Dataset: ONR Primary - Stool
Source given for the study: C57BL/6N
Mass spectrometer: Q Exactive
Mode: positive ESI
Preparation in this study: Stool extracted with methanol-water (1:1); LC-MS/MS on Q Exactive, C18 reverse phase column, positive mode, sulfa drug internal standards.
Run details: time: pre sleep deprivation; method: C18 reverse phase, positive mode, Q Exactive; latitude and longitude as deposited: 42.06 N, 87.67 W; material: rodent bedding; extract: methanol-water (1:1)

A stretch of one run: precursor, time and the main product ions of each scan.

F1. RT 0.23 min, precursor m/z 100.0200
58.9982 [100] 82.0138 [99] 77.0085 [88] 58.9537 [35] 95.0188 [17] 59.9989 [6] 78.0093 [6] 83.0143 [5]

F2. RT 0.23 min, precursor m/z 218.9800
218.9836 [100] 190.9886 [17] 200.9728 [14] 134.9986 [3] 162.9938 [2] 191.9895 [2] 201.9738 [2] 172.9776 [2] 153.0092 [1] 84.9597 [1] 182.9610 [1]

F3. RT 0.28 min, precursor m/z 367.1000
250.9202 [100] 367.1029 [36] 261.0818 [28] 212.8513 [19] 277.9824 [18] 193.0557 [17] 157.0349 [15] 114.8928 [15] 306.9111 [15] 251.9230 [14] 112.8961 [12] 211.0660 [9] 208.9102 [9] 264.8984 [5]

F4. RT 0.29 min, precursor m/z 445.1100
214.8501 [100] 204.8884 [98] 445.1106 [93] 202.8905 [42] 308.8997 [41] 212.8513 [34] 306.9007 [28] 270.9697 [25] 426.9761 [11] 248.8960 [11] 174.8958 [9] 364.9737 [8] 346.8537 [8] 112.8953 [8] 190.8013 [7] 320.9847 [6] 160.0748 [6] 91.9025 [5]

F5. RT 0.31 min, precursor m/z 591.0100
248.8963 [100] 291.0002 [17] 94.9295 [11] 411.0423 [10] 206.8843 [10] 248.9908 [8] 205.0007 [7] 291.9749 [6] 433.3662 [5] 417.7079 [5] 98.9755 [5] 307.2638 [5] 379.3468 [5] 171.0388 [5]

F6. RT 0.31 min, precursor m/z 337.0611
217.0193 [100] 229.0191 [35] 145.0344 [23] 235.0296 [23] 173.0294 [21] 157.0345 [19] 155.0188 [18] 171.0137 [15] 247.0296 [14] 199.0083 [12] 189.0243 [9] 231.0711 [9] 218.0210 [8] 127.0237 [7] 185.0293 [7] 183.0135 [6] 163.0450 [5] 201.0240 [4]

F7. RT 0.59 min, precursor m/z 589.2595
177.0545 [100] 505.2168 [15] 145.0284 [11] 178.0579 [5] 248.1282 [5]

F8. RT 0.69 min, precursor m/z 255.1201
255.1183 [100] 84.9595 [7] 98.0780 [6] 51.0681 [5]

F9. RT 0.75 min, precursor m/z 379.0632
233.0265 [100] 147.0439 [63] 169.0257 [38] 84.0809 [12] 215.0155 [5] 119.0493 [4]

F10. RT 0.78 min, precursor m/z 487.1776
487.1799 [100] 163.0395 [38] 250.0808 [11] 385.4416 [8] 127.0395 [7] 212.0666 [7] 325.8354 [7] 113.0209 [7] 205.0482 [7] 396.3690 [7] 398.9558 [6] 56.9196 [5]

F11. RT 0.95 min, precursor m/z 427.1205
177.0543 [100] 427.1182 [77] 343.1661 [22] 145.0286 [21] 136.0616 [8] 191.1442 [5] 298.0904 [5] 335.8219 [4] 399.4910 [4] 147.8274 [4]

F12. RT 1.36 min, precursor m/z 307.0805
163.0389 [100] 81.0336 [81] 307.0791 [79] 109.0285 [35] 69.0340 [6] 237.0075 [4] 145.0283 [4] 107.0821 [4]

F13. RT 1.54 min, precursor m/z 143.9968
84.9598 [100] 122.0192 [53] 120.0236 [31] 102.9703 [21] 97.0077 [13] 120.9809 [8] 85.0286 [5]

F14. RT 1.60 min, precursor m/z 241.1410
241.1407 [100] 151.0390 [12] 181.0477 [10] 159.0654 [3] 103.9136 [3] 139.0576 [3] 107.9507 [3] 106.0542 [3] 71.0134 [2]

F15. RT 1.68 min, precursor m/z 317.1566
317.1574 [100] 273.1238 [35] 166.2046 [6]

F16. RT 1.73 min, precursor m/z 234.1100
234.1123 [100] 177.0546 [78] 145.0282 [11]

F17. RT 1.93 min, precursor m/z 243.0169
243.0182 [100] 163.0388 [26] 225.0043 [10] 193.0491 [7] 107.1087 [6] 131.8489 [6] 97.9353 [5]

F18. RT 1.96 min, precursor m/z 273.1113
147.0440 [100] 213.0910 [73] 149.0596 [71] 181.0644 [67] 241.0860 [59] 273.1091 [59] 111.0075 [39] 123.0438 [39] 151.0755 [31] 189.0544 [29] 163.0751 [28] 211.0751 [14] 209.0595 [14] 227.0695 [11] 121.0644 [11] 255.0652 [9] 242.0918 [9] 232.9268 [9]

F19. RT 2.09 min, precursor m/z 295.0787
206.0549 [100] 249.0539 [81] 221.0595 [79] 249.0289 [27] 163.0384 [18] 285.0764 [11] 249.0762 [10] 267.0635 [9] 189.0076 [9] 111.0750 [7] 54.0195 [7]

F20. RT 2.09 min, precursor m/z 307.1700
177.0546 [100] 145.0285 [24] 219.1109 [17] 163.0393 [14] 158.0604 [13] 205.0508 [6] 175.0873 [6] 178.0586 [6] 130.0652 [5] 157.0765 [5] 210.1478 [4] 113.1071 [4]

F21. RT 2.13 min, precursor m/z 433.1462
433.1466 [100] 205.0467 [92] 266.0752 [11] 167.1185 [6] 126.0802 [6]

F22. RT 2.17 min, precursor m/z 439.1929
439.1927 [100] 255.0150 [13] 274.9886 [8] 392.7217 [8] 356.1814 [7] 50.9994 [6]

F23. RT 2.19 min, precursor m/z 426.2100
177.0546 [100] 167.0702 [30] 343.1650 [27] 167.1177 [10] 145.0283 [9] 201.9314 [5] 88.8861 [5] 72.0809 [4] 163.0175 [4]

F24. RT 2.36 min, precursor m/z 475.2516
475.2535 [100] 445.2424 [12] 248.0660 [5] 205.0470 [5] 218.0549 [4] 219.0623 [4] 392.0175 [3] 177.0554 [3] 391.9648 [3] 149.0595 [2] 51.9265 [2]

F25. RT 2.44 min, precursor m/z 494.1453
137.0596 [100] 175.0754 [63] 205.0474 [42] 187.0751 [33] 219.0650 [28] 177.0548 [27] 122.0267 [23] 231.0644 [19] 271.0952 [12] 311.1276 [11] 355.1176 [11] 279.1024 [7] 337.1060 [7] 160.0505 [6] 212.7858 [6] 113.1127 [6] 142.1720 [5] 256.0769 [5]

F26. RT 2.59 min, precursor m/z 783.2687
395.1312 [100] 232.0705 [46] 205.0467 [25] 233.0782 [15] 177.0554 [7] 764.2034 [7] 260.0094 [6] 97.8893 [6]

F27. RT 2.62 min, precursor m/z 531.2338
323.0910 [100] 72.0810 [76] 245.0440 [75] 439.1857 [69] 351.0870 [66] 151.0390 [46] 369.0979 [41] 137.0597 [39] 422.1601 [37] 201.0540 [18] 291.0645 [17] 369.1507 [12] 324.0946 [11] 531.2307 [10] 308.0697 [10] 256.0600 [10] 341.1006 [9] 263.0704 [8]

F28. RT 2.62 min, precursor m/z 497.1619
497.1642 [100] 295.0594 [24] 323.0555 [23] 158.9616 [3] 381.1678 [3] 147.0439 [3] 413.1705 [3] 470.6629 [3] 248.1582 [2]

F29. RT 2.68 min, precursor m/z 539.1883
539.1880 [100] 175.0365 [53] 177.0542 [12] 192.0773 [5] 167.0700 [4] 201.0546 [4] 209.0804 [3] 176.0399 [3] 426.1794 [3] 388.9016 [2] 537.1445 [2]

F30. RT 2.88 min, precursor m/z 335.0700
246.0497 [100] 335.0725 [44] 177.0545 [17] 147.0436 [5] 283.0706 [5] 145.0282 [4] 158.9108 [4]

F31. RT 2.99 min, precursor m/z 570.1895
186.1059 [100] 127.0324 [92] 230.0956 [66] 60.0812 [40] 219.0628 [21] 185.0974 [19] 205.0476 [18]

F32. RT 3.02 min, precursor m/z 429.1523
429.1521 [100] 277.0854 [23] 202.0600 [21] 309.1111 [19] 337.1065 [15] 397.1285 [11] 137.0598 [8] 249.0912 [8] 305.0796 [8] 161.0597 [6] 203.0664 [6] 162.0676 [4] 278.0910 [4] 262.0621 [4] 147.0441 [4] 231.0638 [4] 177.0539 [3] 279.1019 [3]

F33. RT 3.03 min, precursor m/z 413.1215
413.1206 [100] 267.1013 [67] 293.0804 [44] 235.0759 [17] 207.0805 [12] 252.0762 [9] 311.0896 [8] 177.0542 [8] 268.1042 [8] 233.0598 [7] 249.0906 [4] 201.0544 [4] 215.0344 [3]

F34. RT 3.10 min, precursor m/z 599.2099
205.0473 [100] 177.0547 [74] 219.0626 [35] 599.2097 [21] 171.0112 [9] 178.0581 [8] 163.0395 [8] 320.3080 [6] 206.0518 [6] 427.8076 [6] 335.8226 [5] 310.0422 [5] 127.1153 [5] 68.0033 [4] 63.9026 [4] 54.9403 [4]

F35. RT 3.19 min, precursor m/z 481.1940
481.1946 [100] 287.1363 [32] 137.0598 [20] 329.1470 [11] 288.1399 [3] 177.0542 [2] 265.0857 [2] 330.1502 [2] 297.1108 [2] 463.1844 [1] 313.1164 [1] 189.1031 [1]

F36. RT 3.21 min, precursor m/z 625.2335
175.0366 [100] 463.1835 [66] 625.2327 [50] 428.1443 [12] 464.1880 [12] 317.0655 [5] 176.0402 [4]

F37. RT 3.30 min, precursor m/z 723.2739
463.1838 [100] 287.1362 [33] 242.0789 [28] 205.0473 [17] 106.0265 [16] 464.1885 [16] 256.0941 [14] 137.0683 [14] 723.2727 [11] 228.0624 [8] 274.1041 [7] 177.0540 [7]

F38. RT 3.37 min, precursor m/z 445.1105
220.0345 [100] 445.1064 [97] 121.0287 [25] 217.0471 [23] 163.0396 [22] 353.1027 [22] 231.0631 [20] 335.0906 [18] 177.0550 [17] 151.0396 [17] 176.0449 [10] 248.0657 [9] 220.0702 [9] 145.0289 [6] 324.0961 [6] 247.0578 [6] 219.0639 [5] 189.0551 [5]

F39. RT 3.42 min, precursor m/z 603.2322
287.1363 [100] 603.2298 [35] 177.0545 [34] 451.1820 [16] 145.0284 [8] 244.0949 [7] 288.1384 [7] 178.0581 [6]

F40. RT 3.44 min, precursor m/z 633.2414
287.1363 [100] 633.2430 [22] 177.0548 [20] 481.1949 [17] 163.0391 [9] 151.0389 [7] 288.1393 [7]

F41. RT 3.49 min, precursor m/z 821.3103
177.0547 [100] 205.0474 [48] 175.0363 [37] 213.1276 [28] 145.0288 [19] 265.1546 [17] 266.1585 [15] 214.1310 [9] 399.1417 [7] 215.1443 [7] 385.1260 [6] 331.0823 [6] 622.2353 [5] 345.0677 [4] 178.0579 [4]

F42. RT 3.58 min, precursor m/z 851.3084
175.0365 [100] 205.0472 [45] 471.1628 [20] 177.0547 [15] 441.1508 [5] 163.0385 [4]

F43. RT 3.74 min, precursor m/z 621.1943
205.0470 [100] 177.0546 [39] 178.0581 [18] 145.0285 [9] 444.2216 [8] 137.0595 [8] 621.1948 [5] 146.0316 [5] 426.1278 [4] 206.0502 [4]

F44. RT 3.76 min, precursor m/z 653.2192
205.0472 [100] 345.0966 [39] 175.0368 [10] 177.0547 [10] 206.0504 [8] 232.0708 [8] 653.2224 [8] 245.0783 [6] 145.0282 [4] 427.1360 [4]

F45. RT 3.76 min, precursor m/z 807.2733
463.1837 [100] 433.1735 [28] 464.1873 [12] 177.0546 [7]

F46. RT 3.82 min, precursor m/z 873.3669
433.1732 [100] 463.1837 [88] 464.1872 [12] 434.1761 [11] 177.0543 [5]

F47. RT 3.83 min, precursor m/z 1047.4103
463.1833 [100] 205.0467 [16] 177.0543 [16] 464.1874 [13]

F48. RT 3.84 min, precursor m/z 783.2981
177.0545 [100] 181.0495 [65] 265.1544 [27] 145.0284 [22] 441.2017 [8] 178.0587 [5] 248.1286 [5] 182.0531 [4] 199.0601 [4]

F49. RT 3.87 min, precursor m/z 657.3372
177.0547 [100] 213.1275 [80] 265.1549 [36] 178.0579 [14] 205.0472 [11] 145.0278 [10] 163.0395 [9] 357.1685 [5] 248.1286 [5] 231.1388 [5] 212.1144 [4] 332.0834 [4] 375.1792 [4] 211.1107 [4]

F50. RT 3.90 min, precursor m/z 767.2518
177.0547 [100] 361.0893 [45] 232.0706 [45] 216.0395 [36] 163.0388 [28] 379.1004 [16] 178.0576 [14] 377.0822 [12] 266.1597 [8] 218.7595 [8] 81.0336 [8] 265.1547 [8] 107.0104 [8] 145.0280 [8] 239.2495 [7] 118.1486 [7]

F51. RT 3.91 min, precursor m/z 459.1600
307.0961 [100] 367.1174 [79] 339.1231 [56] 261.0753 [47] 247.0754 [45] 137.0596 [26] 279.1005 [25] 177.0546 [20] 217.0864 [18] 292.0721 [17] 219.0804 [14] 335.0898 [14] 249.0904 [12] 277.0859 [12] 293.0801 [11] 326.1152 [11] 308.1008 [11] 368.1216 [11]

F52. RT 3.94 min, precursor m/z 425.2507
425.2509 [100] 177.0546 [29] 147.0440 [11] 249.1597 [6] 145.0284 [6] 279.1706 [6] 230.0546 [3]

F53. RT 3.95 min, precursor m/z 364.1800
213.1280 [100] 231.1382 [95] 177.0549 [30] 229.1215 [15] 230.1270 [12] 167.0698 [12] 214.1325 [9] 145.0290 [9] 273.1844 [8] 185.1312 [8] 178.0569 [8] 137.0595 [7] 282.2737 [7] 352.6512 [7] 81.0338 [7] 148.1386 [6] 76.1106 [6]

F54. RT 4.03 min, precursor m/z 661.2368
463.1836 [100] 242.0786 [23] 661.2334 [18] 287.1360 [18] 106.0264 [13] 464.1876 [11] 256.0941 [11] 137.0685 [8] 243.0853 [6] 177.0548 [6] 228.0633 [5] 314.1216 [5] 274.1036 [5] 147.0436 [4]

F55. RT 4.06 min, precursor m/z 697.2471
205.0471 [100] 232.0706 [26] 249.0738 [19] 218.0552 [15] 471.1633 [13] 457.1472 [12] 697.2487 [11] 177.0548 [9] 245.0791 [7] 137.0601 [6] 206.0507 [5] 147.0441 [5]

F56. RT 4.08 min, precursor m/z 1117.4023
177.0546 [100] 265.1543 [21] 145.0284 [18] 441.2018 [12]

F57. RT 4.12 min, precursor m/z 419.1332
223.0602 [100] 419.1391 [63] 181.0491 [41] 196.0728 [36] 195.0652 [31] 167.0707 [27] 299.0537 [26] 163.0387 [19] 391.1385 [18] 147.0439 [16] 91.0542 [11] 177.0547 [7] 153.0547 [5] 180.0417 [5] 331.0804 [5] 161.0587 [5] 149.0592 [4] 95.0493 [4]

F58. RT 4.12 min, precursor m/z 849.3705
177.0546 [100] 147.0441 [49] 323.0917 [41] 439.1870 [36] 145.0286 [23] 205.0483 [14] 411.1930 [13] 72.0811 [6] 323.1258 [5] 201.0554 [4] 291.0665 [4] 218.1172 [4]

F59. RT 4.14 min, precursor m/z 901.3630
199.0368 [100] 331.0566 [74] 901.3654 [70] 487.1827 [62] 242.0790 [50] 345.0748 [45] 137.0686 [43] 287.1373 [41] 595.2067 [40] 177.0549 [35] 106.0263 [27] 256.0939 [26] 228.0625 [23] 419.1607 [23] 243.0851 [11] 433.1741 [10] 134.0579 [9] 257.1008 [9]

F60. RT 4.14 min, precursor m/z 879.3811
177.0546 [100] 323.0912 [30] 145.0284 [24] 439.1862 [18] 291.0649 [6] 411.1910 [6] 178.0580 [6] 248.1281 [5]

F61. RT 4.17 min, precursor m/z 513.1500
349.1075 [100] 321.1114 [47] 177.0544 [33] 306.0880 [33] 147.0441 [29] 291.0637 [15] 331.0826 [12] 350.1096 [11] 351.2095 [10] 332.0836 [6] 349.0677 [5] 145.0281 [5] 260.0837 [5]

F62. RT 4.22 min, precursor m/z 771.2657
147.0441 [100] 381.1331 [29] 369.1341 [27] 175.0366 [17] 177.0546 [14] 349.1073 [12] 167.0700 [12] 119.0491 [12] 181.0491 [11] 321.1125 [10] 337.1061 [9] 545.1815 [6] 306.0894 [5] 145.0279 [4] 370.1345 [4] 382.1390 [4]

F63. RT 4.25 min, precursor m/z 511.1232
331.0810 [100] 273.0742 [16] 299.0554 [15] 332.0855 [14] 315.0503 [13] 287.0900 [6] 330.0749 [4]

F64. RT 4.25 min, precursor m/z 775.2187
205.0473 [100] 147.0445 [17] 137.0603 [13] 177.0546 [12] 411.2345 [6] 315.0855 [5] 429.1510 [4] 415.1348 [4]

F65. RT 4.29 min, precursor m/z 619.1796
177.0547 [100] 337.1069 [91] 305.0809 [48] 201.0540 [46] 145.0285 [33] 137.0599 [33] 147.0442 [32] 424.1142 [26] 619.1734 [22] 251.0906 [21] 325.1063 [18] 290.0570 [15] 277.0866 [12] 293.0798 [6] 181.0485 [5] 307.0940 [5] 178.0584 [5] 355.1166 [4]

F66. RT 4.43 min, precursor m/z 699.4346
369.1948 [100] 387.2053 [16] 269.1061 [15] 351.1835 [12] 229.0749 [10] 370.1987 [8] 333.1738 [7] 287.1154 [4]

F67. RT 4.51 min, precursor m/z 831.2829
205.0475 [100] 232.0706 [40] 177.0540 [29] 429.1534 [10] 147.0441 [9] 245.0782 [7] 527.7255 [7] 175.0367 [6] 810.9044 [6] 459.1632 [6] 295.2877 [5] 218.0546 [5] 58.9638 [5] 145.0284 [5] 193.9251 [5] 202.0676 [5] 78.9842 [4]

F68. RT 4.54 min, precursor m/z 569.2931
569.2933 [100] 177.0546 [18] 137.0595 [8] 532.5941 [5] 145.0285 [4] 147.0437 [4] 445.2884 [4] 135.8918 [4] 68.0471 [4] 298.7686 [4] 97.0643 [4]

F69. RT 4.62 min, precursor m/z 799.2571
205.0471 [100] 167.0706 [19] 177.0545 [13] 204.0396 [12] 635.2094 [10] 175.0363 [9]

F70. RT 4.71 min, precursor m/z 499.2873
499.2877 [100] 337.2325 [13] 177.0548 [9] 336.2221 [5] 335.2206 [3] 321.1115 [3] 147.0440 [3] 137.0590 [2] 389.1486 [2] 142.0096 [2] 285.9706 [2] 58.9302 [2]

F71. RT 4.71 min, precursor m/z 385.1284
167.0705 [100] 231.0648 [72] 107.0491 [60] 385.1244 [55] 201.0542 [37] 137.0596 [34] 353.1007 [29] 335.0914 [26] 357.1314 [25] 307.0944 [15] 175.0753 [15] 325.1058 [15] 181.0500 [13] 323.0907 [13] 147.0439 [11] 119.0495 [10] 337.1024 [9] 352.1263 [9]

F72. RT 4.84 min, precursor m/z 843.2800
205.0471 [100] 232.0708 [40] 175.0364 [29] 471.1636 [26] 395.1105 [8] 177.0546 [5] 147.0443 [4]

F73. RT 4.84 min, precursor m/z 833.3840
177.0546 [100] 213.1275 [49] 265.1539 [30] 145.0279 [14] 441.2036 [14] 178.0573 [6] 357.1712 [4]

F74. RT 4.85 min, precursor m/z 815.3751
177.0547 [100] 213.1278 [43] 205.0470 [37] 265.1548 [24] 145.0284 [21] 147.0437 [9] 178.0581 [8] 543.8640 [5] 738.8666 [5] 486.5513 [5] 343.0800 [5] 119.0492 [5] 331.7854 [5] 385.3238 [4] 200.1846 [4] 163.7969 [4] 302.6978 [4] 164.1265 [4]
